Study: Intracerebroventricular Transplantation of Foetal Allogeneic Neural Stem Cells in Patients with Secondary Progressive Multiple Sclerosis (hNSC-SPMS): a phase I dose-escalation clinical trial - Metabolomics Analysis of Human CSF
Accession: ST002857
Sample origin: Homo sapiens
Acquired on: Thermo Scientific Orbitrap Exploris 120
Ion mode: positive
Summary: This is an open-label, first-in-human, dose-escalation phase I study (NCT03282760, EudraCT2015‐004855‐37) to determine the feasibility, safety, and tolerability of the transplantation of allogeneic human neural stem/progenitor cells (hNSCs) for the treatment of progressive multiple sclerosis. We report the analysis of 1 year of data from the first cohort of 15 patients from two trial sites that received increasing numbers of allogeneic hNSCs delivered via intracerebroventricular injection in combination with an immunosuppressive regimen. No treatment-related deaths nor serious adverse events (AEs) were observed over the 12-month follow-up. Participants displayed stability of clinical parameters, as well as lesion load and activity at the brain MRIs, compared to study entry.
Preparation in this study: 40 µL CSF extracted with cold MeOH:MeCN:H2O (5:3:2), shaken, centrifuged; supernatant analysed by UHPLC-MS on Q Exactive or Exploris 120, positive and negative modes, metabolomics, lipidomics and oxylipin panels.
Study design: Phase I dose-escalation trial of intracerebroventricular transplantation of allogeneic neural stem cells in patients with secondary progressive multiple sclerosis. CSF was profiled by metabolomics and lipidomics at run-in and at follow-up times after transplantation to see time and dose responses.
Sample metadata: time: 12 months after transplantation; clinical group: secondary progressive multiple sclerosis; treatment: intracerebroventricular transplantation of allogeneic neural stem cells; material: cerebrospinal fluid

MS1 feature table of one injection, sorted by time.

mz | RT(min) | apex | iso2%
313.274 | 3.37 | 1.4e5 | -
140.068 | 3.37 | 2.1e5 | -
565.429 | 3.37 | 5.3e4 | -
268.661 | 3.37 | 3.6e4 | -
739.607 | 3.38 | 2.1e5 | 15
248.148 | 3.38 | 1.0e5 | -
755.063 | 3.38 | 3.9e4 | -
386.275 | 3.38 | 1.0e5 | -
449.285 | 3.38 | 9.3e4 | -
267.268 | 3.38 | 7.8e4 | -
826.500 | 3.38 | 5.6e4 | -
124.087 | 3.38 | 3.3e5 | -
83.060 | 3.38 | 2.0e5 | -
845.113 | 3.40 | 3.7e5 | 56
691.138 | 3.40 | 1.2e5 | -
931.204 | 3.40 | 7.4e4 | -
554.176 | 3.40 | 5.6e5 | -
619.099 | 3.40 | 4.1e5 | 33
614.143 | 3.40 | 2.2e5 | 42
556.173 | 3.40 | 1.7e5 | -
686.183 | 3.40 | 1.5e5 | -
805.149 | 3.40 | 1.4e5 | 56
840.157 | 3.40 | 1.3e5 | 56
147.984 | 3.40 | 1.1e5 | -
806.245 | 3.40 | 9.2e4 | -
807.244 | 3.40 | 9.0e4 | 28
799.142 | 3.40 | 8.9e4 | -
480.157 | 3.40 | 7.1e4 | -
804.227 | 3.40 | 6.5e4 | -
642.211 | 3.40 | 5.0e4 | -
689.180 | 3.40 | 4.3e4 | -
688.181 | 3.41 | 5.6e4 | -
801.140 | 3.41 | 5.3e4 | -
383.313 | 3.41 | 4.8e4 | -
353.266 | 3.41 | 4.2e4 | -
878.246 | 3.41 | 7.6e4 | -
701.138 | 3.41 | 7.1e4 | -
658.224 | 3.41 | 5.2e4 | -
883.261 | 3.41 | 4.7e4 | -
80.050 | 3.42 | 6.0e5 | -
313.274 | 3.42 | 1.3e5 | -
100.076 | 3.42 | 5.5e4 | -
242.925 | 3.42 | 3.6e4 | -
486.113 | 3.42 | 2.6e5 | -
562.128 | 3.42 | 1.8e5 | -
880.264 | 3.42 | 1.5e5 | 59
649.125 | 3.42 | 1.4e5 | -
83.060 | 3.42 | 1.0e5 | -
879.167 | 3.42 | 8.2e4 | -
723.165 | 3.42 | 4.7e4 | 46
861.183 | 3.42 | 5.8e5 | 15
856.229 | 3.42 | 2.5e5 | -
819.192 | 3.42 | 1.8e5 | -
925.174 | 3.42 | 7.3e4 | 61
932.204 | 3.42 | 5.4e4 | 58
702.214 | 3.43 | 4.1e5 | 36
817.194 | 3.43 | 3.3e5 | -
105.954 | 3.43 | 8.8e4 | -
873.160 | 3.43 | 4.7e4 | 57
559.096 | 3.43 | 1.3e5 | 30
554.140 | 3.43 | 6.0e4 | -
855.229 | 3.44 | 4.8e5 | -
626.216 | 3.44 | 1.6e5 | -
631.172 | 3.44 | 8.2e4 | -
521.118 | 3.44 | 7.2e4 | 22
879.247 | 3.44 | 4.9e4 | -
685.187 | 3.44 | 4.7e4 | -
818.194 | 3.44 | 2.5e5 | -
179.093 | 3.44 | 5.3e4 | -
503.108 | 3.44 | 4.2e4 | -
820.192 | 3.45 | 9.8e4 | 24
655.133 | 3.45 | 6.4e4 | -
563.126 | 3.45 | 5.7e4 | -
103.955 | 3.45 | 1.8e5 | -
880.168 | 3.45 | 7.4e4 | -
698.500 | 3.45 | 6.6e4 | -
748.152 | 3.45 | 3.9e4 | -
670.468 | 3.46 | 6.1e5 | 11
691.398 | 3.46 | 8.2e4 | -
653.442 | 3.46 | 4.2e4 | -
766.177 | 3.46 | 8.5e4 | -
488.109 | 3.46 | 4.9e4 | -
653.125 | 3.46 | 4.6e4 | -
835.124 | 3.47 | 2.5e5 | 57
745.154 | 3.47 | 1.6e5 | 52
694.118 | 3.47 | 1.6e5 | 28
727.143 | 3.47 | 1.0e5 | 38
859.130 | 3.47 | 7.8e4 | 71
857.107 | 3.47 | 5.8e4 | -
789.117 | 3.47 | 3.8e4 | -
709.148 | 3.47 | 3.7e4 | -
854.175 | 3.47 | 6.3e4 | 57
940.230 | 3.47 | 4.3e4 | -
99.055 | 3.48 | 5.8e5 | -
124.087 | 3.48 | 5.6e5 | -
113.071 | 3.48 | 5.3e5 | -
83.061 | 3.48 | 4.6e5 | -
123.079 | 3.48 | 2.7e5 | -
140.082 | 3.48 | 1.7e5 | -
87.092 | 3.48 | 1.7e5 | -
128.118 | 3.48 | 1.7e5 | -
163.098 | 3.48 | 1.6e5 | -
110.071 | 3.48 | 1.4e5 | -
101.071 | 3.48 | 1.1e5 | -
97.076 | 3.48 | 1.0e5 | -
111.092 | 3.48 | 8.6e4 | -
122.071 | 3.48 | 7.8e4 | -
153.113 | 3.48 | 7.5e4 | -
95.061 | 3.48 | 6.3e4 | -
112.087 | 3.48 | 6.3e4 | -
136.087 | 3.48 | 5.4e4 | -
176.106 | 3.48 | 5.1e4 | -
101.035 | 3.48 | 5.0e4 | -
149.082 | 3.48 | 4.4e4 | -
138.103 | 3.48 | 4.1e4 | -
167.129 | 3.48 | 3.9e4 | -
877.161 | 3.48 | 1.0e5 | -
878.161 | 3.48 | 9.4e4 | -
688.162 | 3.48 | 8.9e4 | -
782.209 | 3.49 | 7.5e4 | -
96.068 | 3.49 | 6.0e4 | -
941.231 | 3.49 | 4.6e4 | 46
787.163 | 3.49 | 3.0e5 | 14
799.141 | 3.49 | 8.7e4 | 56
805.150 | 3.49 | 6.6e4 | -
472.902 | 3.51 | 2.2e5 | -
776.233 | 3.51 | 8.8e4 | 44
270.978 | 3.51 | 1.2e5 | -
769.114 | 3.51 | 3.9e4 | 47
693.117 | 3.52 | 2.3e5 | -
352.898 | 3.52 | 9.8e4 | -
676.865 | 3.52 | 7.2e4 | -
671.135 | 3.52 | 5.8e4 | 46
855.206 | 3.52 | 5.4e4 | -
567.892 | 3.52 | 4.6e4 | -
690.159 | 3.52 | 4.0e4 | -
761.203 | 3.52 | 4.0e4 | -
765.157 | 3.52 | 4.5e4 | 33
880.827 | 3.52 | 3.8e4 | -
542.928 | 3.52 | 3.8e4 | -
83.060 | 3.53 | 1.0e5 | -
488.873 | 3.53 | 9.0e4 | -
760.202 | 3.53 | 4.9e4 | -
507.103 | 3.53 | 3.7e4 | -
294.939 | 3.54 | 6.0e5 | -
529.085 | 3.54 | 2.5e5 | 28
216.923 | 3.54 | 2.0e5 | -
103.956 | 3.54 | 1.7e5 | -
420.885 | 3.54 | 1.2e5 | -
524.129 | 3.54 | 1.0e5 | -
647.166 | 3.54 | 7.2e4 | 36
619.135 | 3.54 | 5.7e4 | -
788.616 | 3.54 | 4.0e4 | -
743.260 | 3.54 | 3.9e5 | 41
635.880 | 3.54 | 4.2e4 | -
110.522 | 3.54 | 3.9e4 | -
432.918 | 3.55 | 4.0e4 | -
593.158 | 3.55 | 2.1e5 | -
431.068 | 3.55 | 6.3e4 | -
768.137 | 3.56 | 2.3e5 | -
738.305 | 3.56 | 1.3e5 | -
739.306 | 3.56 | 1.0e5 | 22
727.143 | 3.56 | 6.4e4 | 39
521.119 | 3.56 | 3.6e4 | -
780.191 | 3.56 | 4.4e5 | 54
103.956 | 3.56 | 1.5e5 | -
595.155 | 3.56 | 6.6e4 | -
808.223 | 3.56 | 4.5e4 | -
745.154 | 3.56 | 4.3e4 | -
807.129 | 3.56 | 4.0e4 | 53
667.177 | 3.57 | 7.4e4 | 43
892.232 | 3.57 | 7.3e4 | -
284.295 | 3.57 | 5.2e4 | -
767.136 | 3.57 | 3.3e5 | -
718.228 | 3.57 | 3.1e5 | 22
769.135 | 3.57 | 1.6e5 | 22
698.500 | 3.57 | 1.5e5 | 14
703.455 | 3.58 | 4.1e5 | 13
135.003 | 3.58 | 1.2e5 | -
769.115 | 3.58 | 3.6e4 | 47
83.060 | 3.59 | 2.2e5 | -
100.112 | 3.59 | 5.3e4 | -
737.159 | 3.59 | 4.2e4 | -
726.531 | 3.59 | 4.2e4 | -
647.166 | 3.60 | 9.8e4 | 28
891.232 | 3.60 | 1.2e5 | -
785.166 | 3.60 | 9.6e4 | -
952.305 | 3.60 | 9.5e4 | 60
642.211 | 3.60 | 4.4e4 | -
889.233 | 3.61 | 1.7e5 | -
946.201 | 3.61 | 1.6e5 | -
686.219 | 3.61 | 1.3e5 | 42
744.852 | 3.61 | 8.7e4 | -
692.835 | 3.61 | 4.9e4 | -
843.134 | 3.61 | 3.8e4 | -
718.209 | 3.61 | 4.0e5 | 44
691.175 | 3.61 | 1.1e5 | 47
951.208 | 3.61 | 6.2e4 | -
951.287 | 3.61 | 4.8e4 | -
950.286 | 3.61 | 4.4e4 | -
